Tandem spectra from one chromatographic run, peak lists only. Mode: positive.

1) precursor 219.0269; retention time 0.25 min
strong (>30%): 82.945 90.977 98.975 116.986 147.014 159.051 177.061
medium (5-30%): 62.982 84.960 86.993 119.019 129.003 134.997 143.019 146.996 158.997 159.014 161.030 177.007 177.024 190.989 219.028

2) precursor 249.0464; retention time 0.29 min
strong (>30%): 129.003 143.019 147.014 155.019 159.014 173.030 189.024 249.046
medium (5-30%): 101.008 112.896 119.019 131.019 161.030 171.014 177.024 180.892 183.014 185.029 191.040 207.035 221.051
weak (<5%): 231.035

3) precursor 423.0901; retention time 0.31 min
strong (>30%): 80.948 365.106
medium (5-30%): 242.993 267.045 423.094
weak (<5%): 112.896 203.052

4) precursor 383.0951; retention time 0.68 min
strong (>30%): 383.095
medium (5-30%): 70.066 166.862 185.043 221.042 237.087

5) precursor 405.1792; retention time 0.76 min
strong (>30%): 199.064 217.075 245.070
medium (5-30%): 227.059 263.081 323.155 341.164 359.173
weak (<5%): 235.085

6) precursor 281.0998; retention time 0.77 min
strong (>30%): 281.100
medium (5-30%): 70.066 78.051 95.050 203.916 251.091 263.052
weak (<5%): 59.086

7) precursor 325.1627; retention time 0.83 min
strong (>30%): 325.162
medium (5-30%): 70.066 81.870 129.103 131.132 146.817 254.850 267.115 268.270 270.330

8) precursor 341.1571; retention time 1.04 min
strong (>30%): 341.157
medium (5-30%): 70.065 102.884 218.170 323.145

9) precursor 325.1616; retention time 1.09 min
strong (>30%): 325.162
medium (5-30%): 70.065 89.918 110.959 171.921 265.107

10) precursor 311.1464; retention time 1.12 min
strong (>30%): 311.146
medium (5-30%): 70.065 112.087
weak (<5%): 94.054 293.135

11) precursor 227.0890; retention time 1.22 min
strong (>30%): 227.090
medium (5-30%): 100.112 167.070 203.939 209.079
weak (<5%): 70.065 79.055 81.034 109.065 177.054

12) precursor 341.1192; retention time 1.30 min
strong (>30%): 341.118
weak (<5%): 63.078 69.070 191.153 191.199 230.059 288.340

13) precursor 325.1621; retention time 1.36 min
strong (>30%): 325.162
medium (5-30%): 70.066 112.086 181.050 184.077
weak (<5%): 58.044 76.082 157.100

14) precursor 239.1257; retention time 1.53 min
strong (>30%): 239.126
medium (5-30%): 89.060 221.115
weak (<5%): 70.066 78.904 93.070 133.086 163.075 193.085

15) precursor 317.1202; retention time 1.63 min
strong (>30%): 317.122
medium (5-30%): 103.125 118.116 312.973

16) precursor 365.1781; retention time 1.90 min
strong (>30%): 347.168 365.178
medium (5-30%): 187.948 193.138

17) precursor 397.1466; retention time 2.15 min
strong (>30%): 397.146
medium (5-30%): 70.065 234.086 235.095
weak (<5%): 63.073 92.056 116.071 166.158 249.215 269.323 298.297

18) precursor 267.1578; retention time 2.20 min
strong (>30%): 267.157
medium (5-30%): 99.044 101.060 123.080 125.060 167.107 189.127 191.106 207.138 209.117 231.139 249.111 249.148
weak (<5%): 71.049 81.070 107.085 109.065 111.081 141.091 149.096 173.096 207.100

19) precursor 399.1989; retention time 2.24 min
strong (>30%): 399.198
medium (5-30%): 70.065 137.060 187.073 223.096 381.187
weak (<5%): 58.955 120.082

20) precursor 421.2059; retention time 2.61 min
strong (>30%): 421.205
medium (5-30%): 70.065 249.112
weak (<5%): 112.087 130.139 167.073 181.049 290.162 350.948

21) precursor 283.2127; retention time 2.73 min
strong (>30%): 70.065 112.087
medium (5-30%): 283.213

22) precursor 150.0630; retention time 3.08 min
strong (>30%): 106.037 150.063
medium (5-30%): 105.033

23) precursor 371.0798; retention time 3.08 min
strong (>30%): 197.012 215.023 267.054 371.080
medium (5-30%): 105.034 150.984 179.002 212.985 239.000 265.015 283.026 285.064

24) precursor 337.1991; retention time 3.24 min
strong (>30%): 337.198
weak (<5%): 69.034 70.065 93.070 95.085 99.044 107.085 109.065 111.080 119.085 121.065 123.080 125.096 135.081 137.096 153.091 163.112 167.107 191.106 237.111 319.153 319.188

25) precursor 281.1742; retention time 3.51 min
strong (>30%): 71.049 127.112 155.107 177.091 195.101 245.154 281.173
medium (5-30%): 81.070 107.049 107.086 109.065 131.086 133.064 135.080 137.096 149.096 151.112 157.101 159.080 175.112 221.153 263.163

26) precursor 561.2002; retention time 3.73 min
strong (>30%): 197.012 295.085 323.080
medium (5-30%): 89.060 179.002 215.023 313.095 341.090

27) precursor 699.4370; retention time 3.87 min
strong (>30%): 369.195
medium (5-30%): 81.034 229.076 247.085 351.185 387.205
weak (<5%): 79.054 333.174

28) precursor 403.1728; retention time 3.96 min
strong (>30%): 403.169
medium (5-30%): 95.085
weak (<5%): 75.904 79.054 81.069 83.049 97.886 109.101 125.095 133.100 181.048

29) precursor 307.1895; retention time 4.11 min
strong (>30%): 307.188
medium (5-30%): 71.086 81.070 85.065 93.070 95.086 99.081 105.070 109.065 111.081 119.086 121.101 123.081 135.080 137.096 149.096 163.112 191.107 193.122 289.179
weak (<5%): 179.107 271.169

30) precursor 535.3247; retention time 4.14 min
strong (>30%): 535.330
medium (5-30%): 69.034 81.070 85.065 95.086 99.044 100.052 104.084 106.869 107.086 109.101 111.081 125.096 127.112 149.060 184.074 309.169 333.204 387.139 393.147 393.226 477.288

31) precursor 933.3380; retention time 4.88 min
strong (>30%): 149.060 197.012 215.023 267.054 371.080 451.037 469.048 619.225
medium (5-30%): 105.034 179.002 223.027 285.065 327.056 345.065 347.012 389.092
weak (<5%): 95.049 115.053 190.955 221.873 249.044 535.295

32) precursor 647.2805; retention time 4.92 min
strong (>30%): 131.085 213.067
medium (5-30%): 177.028 216.839 269.131 316.345 407.197 467.217 527.233 535.410 552.558 647.279

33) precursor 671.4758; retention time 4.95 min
strong (>30%): 355.216 373.226
medium (5-30%): 337.206 357.147 391.237 546.977
weak (<5%): 91.906 321.694 471.400 530.221 554.272

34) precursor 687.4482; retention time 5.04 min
strong (>30%): 371.189 389.198
medium (5-30%): 229.053 245.047 335.167 351.161 353.177 369.167
weak (<5%): 412.218 427.660

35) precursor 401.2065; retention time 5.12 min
strong (>30%): 401.206
medium (5-30%): 345.144
weak (<5%): 271.071 289.081

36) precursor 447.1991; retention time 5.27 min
strong (>30%): 401.167 419.177
medium (5-30%): 93.070 105.034 153.091 365.145 383.158 437.190
weak (<5%): 71.086 89.060 107.086 442.191

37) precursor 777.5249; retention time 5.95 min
strong (>30%): 355.282 445.233
medium (5-30%): 73.029 315.098 389.169
weak (<5%): 259.035

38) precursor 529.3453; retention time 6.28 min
strong (>30%): 313.214
medium (5-30%): 59.082 61.894 80.024 89.060 123.042 187.809 217.121 249.147 267.158 355.223 387.251

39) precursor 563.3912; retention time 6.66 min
strong (>30%): 207.136
medium (5-30%): 124.050 165.088 207.100 249.147 251.126 267.156
weak (<5%): 563.398

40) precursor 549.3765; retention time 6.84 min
strong (>30%): 211.094 549.375
medium (5-30%): 57.070 73.954 82.983 89.116 199.133 294.798 298.794 376.400 464.068 546.602

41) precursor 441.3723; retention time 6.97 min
strong (>30%): 69.070 81.070 83.049 95.086 107.086 109.101 119.086 121.101 123.117 133.101 135.117 147.117 149.096 149.133 423.326
medium (5-30%): 83.086 93.069 97.101 159.117 161.132 163.148 217.195

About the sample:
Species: Homo sapiens
Instrument: Q Exactive
Extract: ethanol-water (1:1)
Method: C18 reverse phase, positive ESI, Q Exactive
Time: day 12
Material: skin swab
Clinical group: Staphylococcus aureus device infection
Treatment: bacteriophage therapy with antibiotics
Project: Bacteriophage
